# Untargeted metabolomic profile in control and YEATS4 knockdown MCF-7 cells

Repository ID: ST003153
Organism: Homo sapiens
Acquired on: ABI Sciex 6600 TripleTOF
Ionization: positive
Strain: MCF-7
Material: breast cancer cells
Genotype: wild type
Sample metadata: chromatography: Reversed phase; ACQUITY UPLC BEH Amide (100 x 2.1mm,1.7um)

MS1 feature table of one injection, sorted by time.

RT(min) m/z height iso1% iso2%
2.35 440.389 2.1e3 31 -
2.35 82.054 2.1e3 - -
2.35 676.483 2.1e3 - -
2.35 505.274 2.0e3 - -
2.35 210.193 1.8e3 - -
2.36 539.299 4.3e3 33 -
2.36 359.249 4.0e3 19 -
2.36 557.310 3.8e3 33 -
2.36 157.081 2.9e3 - -
2.36 579.292 2.6e3 - -
2.36 369.175 2.6e3 21 19
2.36 186.228 2.6e3 - -
2.36 450.374 2.5e3 30 -
2.36 237.204 2.1e3 - -
2.36 385.288 1.5e3 - -
2.37 650.465 3.6e3 38 10
2.37 212.171 2.0e3 - -
2.37 464.403 2.0e3 26 -
2.37 522.340 1.3e3 - -
2.39 648.450 2.4e3 - -
2.39 166.055 1.9e3 - -
2.39 190.059 1.4e3 - -
2.39 369.362 1.3e3 - -
2.40 145.080 7.1e3 - -
2.40 452.239 4.0e3 - -
2.40 677.480 3.4e3 - -
2.40 722.562 3.2e3 - -
2.40 474.221 2.4e3 - -
2.40 833.687 2.1e3 54 -
2.40 265.013 1.6e3 - -
2.40 313.167 1.3e3 - -
2.41 414.374 9.9e3 28 5
2.41 167.087 5.8e3 - -
2.41 493.311 5.2e3 - -
2.41 511.324 4.2e3 - -
2.41 533.307 4.0e3 32 -
2.41 339.301 3.2e3 23 -
2.41 675.463 1.9e3 - -
2.41 138.059 1.7e3 - -
2.41 805.653 1.3e3 - -
2.42 529.378 9.1e3 - -
2.42 193.115 6.6e3 11 -
2.42 412.357 4.8e3 25 -
2.42 424.358 4.6e3 35 -
2.42 510.472 1.7e3 - -
2.44 98.978 5.7e3 - -
2.44 343.308 4.6e3 25 -
2.44 239.097 1.9e3 - -
2.44 301.152 1.9e3 25 -
2.44 649.448 1.3e3 - -
2.45 263.094 1.3e4 17 -
2.45 482.439 1.7e3 - -
2.46 502.409 6.9e3 34 -
2.46 170.098 6.8e3 - -
2.46 110.074 4.8e3 - -
2.46 462.389 3.5e3 - -
2.46 501.345 2.3e3 - -
2.46 242.066 1.5e3 - -
2.46 200.054 1.3e3 - -
2.47 166.077 7.8e3 - -
2.47 309.139 3.6e3 - -
2.47 706.621 2.6e3 - -
2.47 182.197 1.6e3 - -
2.47 550.373 1.5e3 - -
2.48 386.341 8.6e3 29 -
2.48 238.116 3.9e3 - -
2.48 472.361 3.4e3 37 -
2.48 192.108 2.9e3 - -
2.48 94.042 2.8e3 - -
2.48 521.118 2.4e3 - -
2.48 140.006 2.0e3 - -
2.48 536.427 2.0e3 - -
2.48 118.090 1.3e3 - -
2.49 454.405 6.1e3 - -
2.49 386.058 5.8e3 - -
2.49 453.360 2.4e3 - -
2.49 611.204 2.2e3 - -
2.49 384.325 2.0e3 - -
2.51 135.655 7.5e3 - -
2.51 437.375 5.2e3 23 -
2.51 158.049 4.4e3 - -
2.51 729.617 3.1e3 - -
2.51 450.375 2.4e3 - -
2.51 282.081 2.4e3 - -
2.51 440.388 2.1e3 - -
2.51 174.191 1.9e3 - -
2.51 442.406 1.8e3 - -
2.51 67.031 1.5e3 - -
2.51 136.659 1.4e3 - -
2.52 109.053 1.0e4 - -
2.52 169.139 2.0e3 - -
2.52 393.310 1.3e3 - -
2.53 92.026 2.6e3 - -
2.53 798.538 2.2e3 - -
2.53 699.573 2.0e3 - -
2.53 700.571 1.8e3 - -
2.53 394.323 1.6e3 - -
2.53 272.133 1.6e3 - -
2.53 751.600 1.6e3 - -
2.53 770.544 1.4e3 - -
2.54 456.339 9.5e3 20 -
2.54 530.377 4.9e3 36 -
2.54 271.127 4.8e3 - -
2.54 697.553 4.3e3 52 -
2.54 458.355 3.8e3 33 -
2.54 739.544 3.5e3 73 -
2.54 742.570 2.7e3 44 -
2.54 289.051 2.6e3 - -
2.54 502.347 2.3e3 - -
2.54 393.306 1.8e3 - -
2.54 699.564 1.7e3 - -
2.54 382.990 1.3e3 - -
2.55 353.201 7.1e3 20 -
2.55 343.307 6.7e3 - -
2.55 392.307 6.0e3 - -
2.55 319.011 4.3e3 17 42
2.55 741.552 4.1e3 - -
2.55 585.072 2.8e3 26 44
2.55 345.148 2.8e3 - -
2.55 404.972 2.8e3 - -
2.55 711.571 2.1e3 - -
2.55 369.173 1.8e3 - -
2.55 140.086 1.8e3 - -
2.55 565.089 1.7e3 - -
2.55 512.336 1.7e3 - -
2.55 781.593 1.5e3 - -
2.56 422.356 1.1e4 25 48
2.56 506.381 1.0e4 27 -
2.56 414.373 9.8e3 23 -
2.56 370.308 9.7e3 30 -
2.56 432.340 6.0e3 29 -
2.56 563.093 4.0e3 - -
2.56 297.149 3.6e3 - -
2.56 536.187 3.5e3 - -
2.56 833.688 3.4e3 66 -
2.56 210.194 3.0e3 - -
2.56 729.626 2.8e3 - -
2.56 533.130 2.5e3 30 -
2.56 746.601 2.5e3 49 -
2.56 420.341 2.4e3 35 -
2.56 687.568 2.3e3 - -
2.56 285.229 2.3e3 - -
2.56 490.424 2.1e3 - -
2.56 240.242 2.1e3 - -
2.56 314.190 2.0e3 - -
2.56 389.271 2.0e3 - -
2.56 376.973 1.9e3 - -
2.56 807.672 1.8e3 - -
2.56 425.357 1.6e3 - -
2.56 347.012 1.5e3 - -
2.56 509.106 1.4e3 - -
2.56 299.114 1.3e3 - -
2.57 689.586 1.1e4 51 16
2.57 494.379 6.5e3 36 -
2.57 267.070 5.1e3 - -
2.57 412.358 4.6e3 - -
2.57 96.011 3.5e3 - -
2.57 328.224 3.2e3 - -
2.57 805.652 2.2e3 - -
2.57 70.031 2.1e3 - -
2.57 687.573 2.0e3 - -
2.57 406.969 1.9e3 - -
2.57 784.614 1.8e3 - -
2.57 220.116 1.7e3 - -
2.57 378.969 1.4e3 - -
2.58 317.202 6.5e3 - -
2.58 133.053 5.5e3 - -
2.58 487.124 4.7e3 - -
2.58 371.045 2.3e3 - -
2.58 358.309 2.0e3 - -
2.58 811.709 1.7e3 58 79
2.58 464.402 1.7e3 - -
2.59 673.554 8.8e3 41 -
2.59 366.292 4.0e3 27 22
2.59 250.996 3.9e3 - -
2.59 632.489 2.9e3 36 -
2.59 634.510 2.5e3 43 -
2.59 661.554 1.9e3 44 -
2.59 139.127 1.4e3 - -
2.60 257.122 8.6e3 15 -
2.60 568.363 5.4e3 38 -
2.60 462.389 4.5e3 34 -
2.60 634.504 2.7e3 40 -
2.60 654.475 2.3e3 46 -
2.60 570.378 2.2e3 38 -
2.60 656.490 1.4e3 41 -
2.61 386.341 6.8e3 - -
2.61 606.472 3.4e3 38 26
2.61 448.371 2.2e3 32 -
2.61 478.348 1.9e3 30 -
2.61 305.166 1.9e3 - -
2.61 647.540 1.6e3 45 -
2.61 630.473 1.4e3 36 -
2.62 272.110 4.4e3 - -
2.62 376.272 1.4e3 - -
2.62 132.106 1.3e3 - -
2.63 136.637 6.1e3 - -
2.63 94.042 5.1e3 - -
2.63 274.287 1.6e3 - -
2.64 344.292 8.8e3 32 -
2.64 181.016 7.8e3 - -
2.64 120.023 4.8e3 - -
2.64 545.361 3.1e3 - -
2.66 175.007 1.3e4 - -
2.66 86.073 7.9e3 - -
2.66 392.307 2.7e3 - -
2.66 290.280 2.0e3 - -
2.66 759.255 1.8e3 69 -
2.66 717.091 1.4e3 - -
2.66 347.019 1.4e3 - -
2.66 158.159 1.4e3 - -
2.66 609.082 1.4e3 - -
2.67 626.445 4.7e3 - -
2.67 342.280 3.3e3 - -
2.67 383.164 2.7e3 - -
2.67 217.113 2.3e3 - -
2.67 611.209 1.9e3 - -
2.68 227.133 9.0e3 13 -
2.68 725.586 5.9e3 - -
2.68 422.354 5.0e3 - -
2.68 342.275 3.9e3 - -
2.68 371.328 3.4e3 - -
2.68 724.572 2.7e3 - -
2.68 113.725 2.0e3 - -
2.68 283.127 1.6e3 - -
2.68 686.231 1.6e3 - -
2.69 238.115 7.3e3 - -
2.69 192.107 4.0e3 - -
2.69 135.658 3.5e3 - -
2.69 560.335 3.3e3 - -
2.69 689.596 3.2e3 - -
2.69 600.425 3.2e3 33 -
2.69 102.935 2.0e3 - -
2.69 381.178 2.0e3 - -
2.69 538.194 1.6e3 - -
2.69 576.427 1.6e3 - -
2.69 237.206 1.6e3 - -
2.69 930.590 1.6e3 - -
2.69 477.200 1.6e3 - -
2.70 317.203 1.0e4 12 -
2.70 598.408 9.3e3 47 -
2.70 266.098 7.8e3 - -
2.70 247.103 2.6e3 - -
2.70 393.300 2.4e3 - -
2.70 561.220 2.3e3 - -
2.70 759.613 2.0e3 - -
2.70 453.335 2.0e3 - -
2.70 690.585 1.6e3 - -
2.70 92.026 1.6e3 - -
2.71 675.575 1.3e4 - -
2.71 676.570 7.8e3 32 -
2.71 542.212 7.0e3 - -
2.71 717.584 3.0e3 - -
2.71 685.240 2.0e3 - -
2.71 414.143 2.0e3 - -
2.72 551.410 1.1e4 51 -
2.72 371.099 7.1e3 - -
2.72 518.340 3.7e3 - -
2.72 293.114 3.5e3 - -
2.72 217.117 3.4e3 - -
2.72 673.553 3.2e3 63 -
2.72 572.391 3.1e3 - -
2.72 646.191 3.0e3 - -
2.72 263.107 2.8e3 - -
2.72 311.128 2.8e3 - -
2.72 406.325 2.1e3 - -
2.72 663.480 2.0e3 - -
2.72 632.486 2.0e3 - -
2.72 343.279 1.5e3 - -
2.73 267.117 1.2e4 - -
2.73 371.095 1.2e4 - -
2.73 312.123 8.9e3 - -
2.73 568.361 8.8e3 - -
2.73 647.187 6.8e3 46 -
2.73 265.114 5.5e3 - -
2.73 83.012 4.8e3 - -
2.73 570.375 4.0e3 40 -
2.73 654.475 2.8e3 - -
2.73 444.073 2.0e3 - -
2.73 665.205 1.9e3 - -
2.73 389.106 1.6e3 - -
2.73 1196.134 1.5e3 - -
2.73 391.302 1.5e3 - -
2.73 719.086 1.3e3 - -
2.74 390.104 7.9e3 25 -
2.74 538.408 6.2e3 51 -
2.74 545.363 5.2e3 - -
2.74 606.471 4.0e3 - -
2.74 607.476 3.3e3 - -
2.74 468.084 3.3e3 - -
2.74 760.619 2.6e3 47 -
2.74 549.399 2.5e3 - -
2.74 731.576 1.9e3 - -
2.74 537.394 1.9e3 - -
2.74 416.103 1.7e3 - -
2.74 258.121 1.6e3 - -
2.74 516.324 1.6e3 - -
2.74 664.483 1.5e3 - -
2.74 272.106 1.5e3 - -
2.74 647.542 1.5e3 - -
2.75 502.315 1.0e4 29 -
2.75 546.378 5.8e3 33 -
2.75 467.357 4.4e3 - -
2.75 628.455 4.3e3 - -
2.75 310.214 3.1e3 - -
2.75 184.079 2.7e3 - -
2.75 572.062 2.4e3 - -
2.75 464.330 1.7e3 - -
2.75 571.069 1.6e3 - -
2.75 718.572 1.5e3 - -
2.75 493.084 1.3e3 - -
2.75 454.345 1.3e3 - -
2.75 787.632 1.3e3 - -
2.76 626.441 8.6e3 43 -
2.76 548.390 4.3e3 - -
2.76 704.551 3.0e3 - -
2.76 759.604 2.9e3 - -
2.76 112.053 2.3e3 - -
2.76 274.284 2.0e3 - -
2.76 719.596 1.8e3 - -
2.76 494.081 1.8e3 - -
2.76 602.374 1.7e3 - -
2.76 573.065 1.7e3 - -
2.76 503.068 1.3e3 - -
2.77 452.332 7.4e3 - -
2.77 600.354 3.9e3 36 -
2.77 542.346 3.9e3 49 -
2.77 102.130 3.2e3 - -
2.77 555.414 2.3e3 - -
2.77 500.297 1.9e3 - -
2.77 495.081 1.5e3 - -
2.78 578.442 4.0e3 - -
2.78 504.365 2.1e3 - -
2.78 438.315 1.9e3 - -
2.79 598.409 1.2e4 41 -
2.79 339.303 3.2e3 34 -
2.79 316.260 2.1e3 - -
2.79 198.155 2.0e3 - -
2.79 120.084 1.9e3 - -
2.79 444.383 1.8e3 - -
2.80 186.120 3.2e3 - -
2.80 226.089 2.6e3 - -
2.80 442.367 2.4e3 22 -
2.80 86.098 1.9e3 - -
2.80 175.093 1.3e3 - -
2.80 564.429 1.3e3 - -
2.81 204.130 1.2e4 - -
2.81 568.364 4.7e3 - -
2.81 100.938 2.2e3 - -
2.81 556.364 2.1e3 37 -
2.81 127.076 1.3e3 - -
2.82 87.046 6.7e3 - -
2.82 651.562 2.5e3 55 -
2.82 649.542 2.5e3 52 -
2.82 414.312 1.9e3 31 -
2.83 574.341 8.1e3 33 -
2.83 303.185 7.6e3 - -
2.83 502.312 7.3e3 - -
2.83 354.158 6.5e3 25 -
2.83 625.542 6.1e3 38 -
2.83 478.348 5.0e3 25 -
2.83 231.120 4.2e3 12 -
2.83 454.310 3.7e3 - -
2.83 627.562 3.0e3 44 -
2.83 259.116 2.5e3 - -
2.83 649.549 2.4e3 53 -
2.83 704.390 2.1e3 30 -
2.83 398.162 1.3e3 - -
2.84 499.078 7.5e3 - -
2.84 713.095 7.2e3 10 87
2.84 711.099 6.2e3 13 -
2.84 623.528 5.7e3 46 -
2.84 660.090 5.4e3 - -
2.84 658.094 5.2e3 - -
2.84 501.074 4.9e3 - -
2.84 605.088 4.6e3 15 105
2.84 662.087 3.7e3 - -
2.84 709.103 2.9e3 - -
2.84 717.091 2.7e3 12 -
2.84 656.097 2.7e3 - -
2.84 609.082 2.5e3 - -
2.84 446.072 2.3e3 12 -
2.84 664.084 2.0e3 - -
2.84 503.073 2.0e3 - -
2.84 552.081 1.8e3 - -
2.84 554.080 1.7e3 - -
2.84 1194.145 1.6e3 - -
2.84 900.595 1.5e3 57 -
2.87 287.153 7.6e3 16 -
2.87 203.147 6.3e3 - -
2.87 245.195 4.0e3 20 -
2.88 144.085 8.7e3 - -
2.88 166.077 6.3e3 - -
2.88 194.087 4.0e3 - -
2.88 91.056 1.6e3 - -
2.88 76.041 1.4e3 - -
2.88 504.327 1.4e3 - -
2.89 329.161 1.6e3 - -
2.90 627.558 2.7e3 - -
2.90 393.301 2.6e3 27 -
